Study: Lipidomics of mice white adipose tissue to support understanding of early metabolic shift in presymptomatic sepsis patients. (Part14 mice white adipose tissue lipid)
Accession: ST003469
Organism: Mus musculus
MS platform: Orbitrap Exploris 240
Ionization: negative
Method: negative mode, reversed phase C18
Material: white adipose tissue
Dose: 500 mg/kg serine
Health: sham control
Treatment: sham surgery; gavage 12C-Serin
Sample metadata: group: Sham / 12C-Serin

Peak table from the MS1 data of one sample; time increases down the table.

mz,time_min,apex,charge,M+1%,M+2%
256.955,2.75,4.9e5,-,-,-
221.842,2.75,3.8e5,-,-,-
716.032,2.78,2.7e5,1,56,60
765.971,2.79,3.4e5,1,58,99
757.072,2.79,3.0e5,1,74,54
641.107,2.79,2.8e5,1,55,36
547.092,2.80,5.5e5,1,48,-
566.017,2.80,4.0e5,1,35,53
555.988,2.80,3.0e5,1,36,82
660.000,2.82,2.5e6,1,54,102
680.057,2.82,2.4e6,1,57,39
663.995,2.82,9.7e5,1,41,20
445.085,2.82,5.5e5,1,35,25
668.033,2.82,3.4e5,1,54,-
205.840,2.85,4.1e5,-,-,-
207.837,2.85,3.9e5,-,-,-
215.868,2.85,3.5e5,-,-,-
729.995,2.86,4.3e5,1,74,81
719.966,2.86,2.8e5,1,54,75
747.046,2.90,2.7e6,-,-,-
796.027,2.90,7.7e5,-,-,-
769.995,2.90,7.4e5,1,62,108
749.044,2.90,6.7e5,-,-,-
773.990,2.90,5.9e5,-,-,-
743.053,2.90,3.0e5,-,-,-
729.120,2.91,1.4e6,-,-,-
699.124,2.91,3.9e5,-,-,-
680.158,2.93,1.7e6,-,-,-
650.127,2.93,7.9e5,-,-,-
772.993,2.93,6.6e5,-,-,-
775.105,2.93,6.0e5,-,-,-
339.199,2.93,4.4e5,-,-,-
757.027,2.93,4.3e5,-,-,-
317.071,2.94,2.4e6,-,-,-
359.083,2.94,1.5e6,1,32,-
315.057,2.94,9.5e5,-,-,-
1270.229,2.94,7.2e5,1,78,-
689.138,2.94,6.1e5,-,-,-
227.493,2.94,5.5e5,-,-,-
201.071,2.94,5.3e5,-,-,-
699.049,2.94,4.3e5,-,-,-
203.087,2.95,2.5e6,-,-,-
635.150,2.95,2.3e6,1,60,46
433.103,2.95,1.8e6,1,42,-
731.066,2.95,1.4e6,1,58,52
709.077,2.95,1.2e6,1,58,-
285.065,2.95,8.3e5,-,-,-
794.029,2.95,6.6e5,-,-,-
634.154,2.95,6.5e5,-,-,-
732.024,2.95,4.8e5,-,-,-
339.075,2.95,4.3e5,-,-,-
320.886,2.95,3.9e5,-,-,-
755.039,2.95,3.6e5,-,-,-
1292.276,2.96,2.7e6,1,70,50
581.140,2.96,1.4e6,-,-,-
521.082,2.96,1.3e6,1,49,-
203.074,2.96,1.2e6,-,-,-
738.081,2.96,6.8e5,1,60,67
730.118,2.96,6.1e5,-,-,-
804.058,2.96,6.0e5,-,-,-
884.033,2.96,5.3e5,-,-,-
725.164,2.96,5.3e5,-,-,-
767.155,2.96,4.0e5,-,-,-
701.047,2.96,3.8e5,-,-,-
758.026,2.96,3.7e5,-,-,-
582.141,2.97,9.0e5,-,-,-
502.859,2.97,5.2e5,-,-,-
653.161,2.97,3.3e5,-,-,-
691.135,2.97,2.8e5,-,-,-
655.068,2.99,2.5e6,1,59,45
701.074,2.99,5.2e5,-,-,-
795.030,2.99,4.1e5,-,-,-
1315.198,2.99,4.0e5,-,-,-
770.996,3.00,4.7e5,-,-,-
748.043,3.02,1.6e6,-,-,-
796.026,3.02,5.7e5,-,-,-
742.053,3.02,4.1e5,-,-,-
822.065,3.02,3.7e5,1,71,61
740.015,3.03,6.2e5,-,-,-
711.074,3.03,5.8e5,1,67,-
1259.171,3.03,3.6e5,1,120,-
730.996,3.03,2.8e5,-,-,-
518.142,3.04,7.7e5,1,31,93
633.076,3.04,7.3e5,1,47,30
935.356,3.04,6.8e5,1,74,39
731.992,3.04,3.1e5,-,-,-
791.123,3.05,1.7e6,1,78,73
954.281,3.05,1.1e6,1,82,93
964.310,3.05,8.8e5,1,64,50
473.270,3.05,8.6e5,1,21,-
632.079,3.05,5.4e5,-,-,-
486.159,3.05,3.6e5,-,-,-
372.901,3.05,3.1e5,-,-,-
1145.591,3.05,3.0e5,1,71,-
480.170,3.05,2.9e5,-,-,-
492.194,3.06,2.2e6,1,26,34
502.223,3.06,1.0e6,1,30,-
355.158,3.06,6.8e5,1,31,-
445.275,3.06,3.5e5,-,-,-
417.207,3.06,3.4e5,-,-,-
